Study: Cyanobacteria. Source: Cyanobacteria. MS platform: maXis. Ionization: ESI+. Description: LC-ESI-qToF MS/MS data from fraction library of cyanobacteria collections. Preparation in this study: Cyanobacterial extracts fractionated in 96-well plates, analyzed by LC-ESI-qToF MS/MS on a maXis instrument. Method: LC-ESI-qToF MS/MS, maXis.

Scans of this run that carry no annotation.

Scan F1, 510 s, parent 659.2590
657.3695 100
625.3357 27
545.3880 27
391.2230 26
347.2545 31
333.1989 32
333.1685 28
325.2103 27
285.1559 27
277.1786 26

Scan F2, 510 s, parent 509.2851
507.3242 34
462.3267 31
461.3236 75
390.2478 16
389.2461 17
346.2462 16
345.2429 10
276.1639 14
275.1609 100
247.1643 10

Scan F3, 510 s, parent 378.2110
376.2930 100
358.2933 74
197.1447 54
195.1212 48
194.1272 77
182.0957 78
179.0826 46
143.0796 46
110.0390 54
109.0974 46

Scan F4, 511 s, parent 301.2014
299.1767 81
282.2159 77
257.1926 100
229.2011 68
203.1499 77
149.1293 69
144.0859 69
139.0048 78
128.0557 71
97.1009 71

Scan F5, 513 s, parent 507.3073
462.3271 40
461.3221 100
448.2916 22
363.2499 19
349.2340 26
346.2450 24
345.2400 24
235.1303 60
234.1584 27
194.1284 16

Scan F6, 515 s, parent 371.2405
369.2406 100
368.4422 29
335.2951 44
302.2137 38
301.2123 71
265.2120 29
169.0948 31
168.1283 34
153.0236 31
134.0658 36

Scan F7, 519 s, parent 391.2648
389.2663 43
374.2784 40
373.2695 35
320.1950 20
317.2078 21
304.1984 35
303.1936 100
291.1934 28
262.1874 24
251.1617 50

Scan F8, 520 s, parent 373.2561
371.2548 100
334.2120 16
329.2417 14
303.2018 17
261.1808 16
239.0981 15
237.1357 14
189.0997 15
148.1225 16
145.1040 19

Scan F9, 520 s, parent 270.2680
268.2380 38
229.2156 54
224.1729 29
223.1711 100
201.1862 30
187.1509 31
177.1645 36
159.1198 22
105.0713 24
95.0870 52

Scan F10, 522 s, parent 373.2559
371.2541 100
371.1584 8
355.0702 10
331.2493 6
330.2513 11
329.2459 32
261.2049 5
245.1239 7
215.1536 5
147.1155 5

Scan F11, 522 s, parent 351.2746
349.1845 19
333.2764 10
306.2513 19
305.2473 100
287.2351 12
245.1775 7
227.1623 9
207.1735 12
149.1325 12
135.1158 10

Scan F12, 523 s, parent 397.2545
395.2526 65
394.2249 48
353.2461 100
193.1579 46
179.0400 56
176.9901 46
175.0020 48
157.9996 55
149.9617 47
119.0863 57

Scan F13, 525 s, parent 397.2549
395.2117 100
394.2877 48
378.3175 41
353.2792 44
339.2260 42
331.1845 51
237.1357 47
233.1410 59
159.0796 42
91.1071 45

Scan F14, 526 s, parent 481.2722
479.3083 9
438.3004 8
407.2154 34
406.2115 100
277.1921 9
274.1442 11
273.1456 47
272.1340 11
210.1185 9
188.1045 8

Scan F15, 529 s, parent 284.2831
243.1282 79
235.2062 87
215.1513 83
213.0836 80
203.1476 79
185.1633 79
145.0961 76
137.0948 100
102.0931 80
88.0801 80

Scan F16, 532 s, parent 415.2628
413.2693 78
399.3353 64
354.2509 100
353.3175 84
353.2838 61
347.1831 70
291.1768 62
202.0487 83
178.1123 59
143.0847 59

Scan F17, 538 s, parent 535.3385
490.3545 22
489.3558 100
347.2518 8
346.2457 16
345.2368 11
317.2083 13
276.1669 9
275.1599 91
206.1214 6
175.1043 10

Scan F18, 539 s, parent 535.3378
491.3621 12
490.3571 34
489.3546 87
348.2577 7
346.2466 16
345.2405 7
276.1646 14
275.1615 100
231.1694 8
211.0921 10

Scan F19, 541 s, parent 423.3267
421.2852 39
421.2295 65
420.2826 36
405.1294 30
288.9247 100
277.1788 52
263.1642 36
236.1326 45
235.1275 86
82.9403 29

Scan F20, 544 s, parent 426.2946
371.2541 19
370.2487 100
356.2277 7
355.2255 21
314.1875 30
300.1661 10
299.1652 27
258.1248 9
244.1050 6
243.1021 31

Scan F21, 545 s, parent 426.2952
371.2547 27
370.2512 100
356.2282 9
355.2268 15
315.1905 11
314.1889 21
301.1662 10
299.1632 30
244.1014 9
243.1028 15

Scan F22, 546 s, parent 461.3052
445.3652 40
432.3001 33
343.2200 16
316.1978 28
315.1937 100
276.1651 14
275.1618 46
234.1590 13
177.0907 20
173.0932 17

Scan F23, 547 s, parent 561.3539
517.3785 17
516.3720 42
515.3693 93
513.3495 14
369.2405 14
345.2423 13
344.2325 19
343.2263 16
316.1948 52
315.1933 100

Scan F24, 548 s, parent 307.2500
305.2494 14
305.1577 100
305.1185 16
259.2071 17
231.1757 10
203.1441 10
166.1161 11
149.0962 13
105.0732 10
98.1056 10

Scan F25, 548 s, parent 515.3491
513.3497 12
512.3264 10
382.2811 12
346.2444 19
345.2323 11
276.1652 11
275.1626 100
263.1545 12
234.1582 18
233.1507 11

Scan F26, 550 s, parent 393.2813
391.2857 37
375.2815 53
353.2898 34
291.1931 100
243.1709 23
222.1651 47
185.1357 20
172.1124 22
149.0927 27
149.0219 29

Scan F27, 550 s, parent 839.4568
585.3118 51
584.2614 62
583.2477 50
488.8969 46
437.1054 56
354.1769 63
339.2621 47
301.2151 100
226.9497 94
133.9850 74

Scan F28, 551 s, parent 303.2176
301.2162 65
301.1692 36
301.1278 100
300.7222 57
259.2028 41
258.1945 30
223.0598 29
151.1139 62
147.1206 26
146.0873 29

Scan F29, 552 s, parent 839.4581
585.2399 19
583.2509 100
368.9509 20
316.1964 19
308.9273 25
301.2210 31
301.1899 19
226.9520 67
184.0735 28
152.0892 19

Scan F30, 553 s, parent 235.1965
218.1996 15
217.1953 100
189.1656 12
161.1318 13
151.1481 11
151.1116 12
147.1163 21
137.1313 19
135.1166 22
133.0986 24

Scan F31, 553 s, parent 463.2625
461.3291 100
460.3218 69
378.2069 97
304.2061 87
291.1689 75
268.1399 72
235.1353 87
183.0753 69
135.0112 76
134.0679 68

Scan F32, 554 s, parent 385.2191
383.2257 98
382.3362 77
368.2053 86
347.2118 86
264.1273 100
259.1410 85
221.1028 88
220.1982 79
184.8896 98
177.1304 83

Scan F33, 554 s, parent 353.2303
351.2896 55
351.2156 37
351.1824 40
312.1693 35
305.2493 100
283.1497 54
229.1169 37
207.1769 56
111.1189 36
107.0821 34

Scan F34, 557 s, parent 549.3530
505.3733 9
504.3736 24
503.3724 82
481.2625 10
363.2521 9
347.2588 15
346.2472 9
345.2407 33
276.1664 21
275.1620 100

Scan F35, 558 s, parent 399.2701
357.2847 81
315.1569 86
293.1281 81
285.1889 81
262.2026 88
231.1392 89
221.9792 100
175.1517 78
173.1374 81
160.1353 94

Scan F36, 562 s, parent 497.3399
495.3477 49
495.3163 52
480.3445 30
465.3341 81
397.2701 84
381.2386 58
379.2629 37
345.2397 80
327.2266 30
226.9527 100

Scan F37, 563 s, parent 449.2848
447.2867 16
445.2209 7
411.2467 5
394.2444 21
393.2403 100
392.2329 89
377.2076 12
337.1787 23
303.1938 7
175.1075 5

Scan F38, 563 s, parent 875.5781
450.3038 43
449.3031 100
437.3270 7
393.2386 30
392.2326 48
338.1777 8
337.1733 16
315.1931 8
226.9565 8
203.0709 11

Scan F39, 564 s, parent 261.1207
204.0755 92
203.0694 100
196.0593 28
185.0634 57
174.0898 26
157.0657 69
156.0917 28
136.1200 26
135.0031 34
130.0752 29

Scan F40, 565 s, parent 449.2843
447.2872 11
394.2447 13
393.2386 93
392.2317 100
377.2061 8
375.2871 11
348.2609 9
338.1774 10
337.1795 14
175.1077 10

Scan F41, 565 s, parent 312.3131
310.3008 100
310.1309 39
302.6776 32
294.2166 31
293.2070 30
284.1553 35
203.0735 50
143.1058 35
119.0819 29
109.0247 31

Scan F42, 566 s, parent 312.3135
310.3109 84
310.2255 62
310.1312 100
275.1595 60
257.1584 76
240.0714 59
211.1528 54
135.1186 60
122.9768 58
107.0882 58

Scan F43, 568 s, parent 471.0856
469.3862 42
469.2899 79
469.2494 50
449.2553 31
288.0294 32
173.1153 42
172.1147 100
155.1480 32
153.1022 33
116.0529 66

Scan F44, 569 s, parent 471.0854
469.3830 18
469.2888 29
394.7458 17
315.1608 16
275.1650 17
236.1344 15
173.1140 39
172.1167 100
128.1480 17
116.0551 31

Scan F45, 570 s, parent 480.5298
477.3252 43
463.3593 56
441.2990 37
335.7415 44
335.2442 67
327.2412 78
326.7340 43
326.2337 100
291.1327 56
193.1163 50

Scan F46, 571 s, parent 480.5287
478.3291 53
464.3499 72
463.3581 62
335.7458 54
335.2474 70
327.2487 65
326.7401 67
326.2378 100
291.1336 47
245.1500 54

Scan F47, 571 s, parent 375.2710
373.2676 77
373.2399 93
347.8577 60
331.2571 100
290.1855 57
205.1208 56
197.1923 66
191.1772 56
166.1678 56
160.1181 59

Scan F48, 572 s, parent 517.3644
473.3654 51
449.3029 43
347.2535 68
346.2491 72
345.2433 63
275.1628 100
226.9543 53
211.0933 38
194.0888 62
193.0835 38

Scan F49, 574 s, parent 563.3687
519.3901 7
518.3907 28
517.3880 92
347.2551 7
346.2475 15
345.2387 9
276.1646 17
275.1622 100
247.1688 7

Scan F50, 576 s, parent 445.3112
443.2987 94
442.3080 57
423.2125 55
381.3075 100
380.2689 84
379.2622 62
242.9383 58
237.1539 70
208.1559 58
169.1205 54

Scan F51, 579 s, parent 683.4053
597.3300 69
475.0168 72
473.0540 73
371.3162 73
343.1607 85
341.2115 69
265.1825 69
242.9320 96
234.1689 75
155.0737 100

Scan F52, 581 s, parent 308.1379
306.2194 9
306.1607 11
261.2225 11
243.2119 8
177.1621 9
168.9957 19
167.9936 100
119.0855 10
109.1009 8
95.0827 11

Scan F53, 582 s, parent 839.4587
634.8835 59
585.2648 42
584.2552 43
583.2498 100
566.8928 52
319.1126 36
270.9816 38
256.2304 35
226.9570 35
173.0800 35

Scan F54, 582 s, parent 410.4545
396.3687 98
359.2365 95
343.0891 78
303.1381 90
301.1595 79
241.1240 90
213.8915 100
151.0799 85
133.1065 97
132.9825 79

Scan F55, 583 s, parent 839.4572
702.8578 45
584.2526 48
583.2490 100
566.8812 56
527.3315 29
497.9818 28
465.2173 39
430.9176 57
252.8963 26
226.9491 100

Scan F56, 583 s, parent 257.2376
247.2272 16
230.2201 18
229.2164 100
191.1779 8
173.1559 5
117.0900 4
109.0994 4
103.0763 11

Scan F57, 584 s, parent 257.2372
247.2269 21
230.2187 16
229.2163 100
103.0733 8

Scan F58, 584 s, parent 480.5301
463.3571 59
461.3619 100
379.2177 60
362.1877 65
357.2812 57
274.1730 78
257.3001 58
226.1350 55
167.0845 70
105.0691 96

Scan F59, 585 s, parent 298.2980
296.1423 28
283.1728 28
258.2527 54
257.2498 100
241.1393 31
229.2184 73
204.0841 26
162.0526 36
157.1050 28
148.9348 26

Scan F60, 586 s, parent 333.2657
331.1876 49
287.2347 38
251.1981 51
191.1428 54
173.1349 44
163.1491 93
136.1197 49
135.1115 48
121.1000 100
93.0703 48
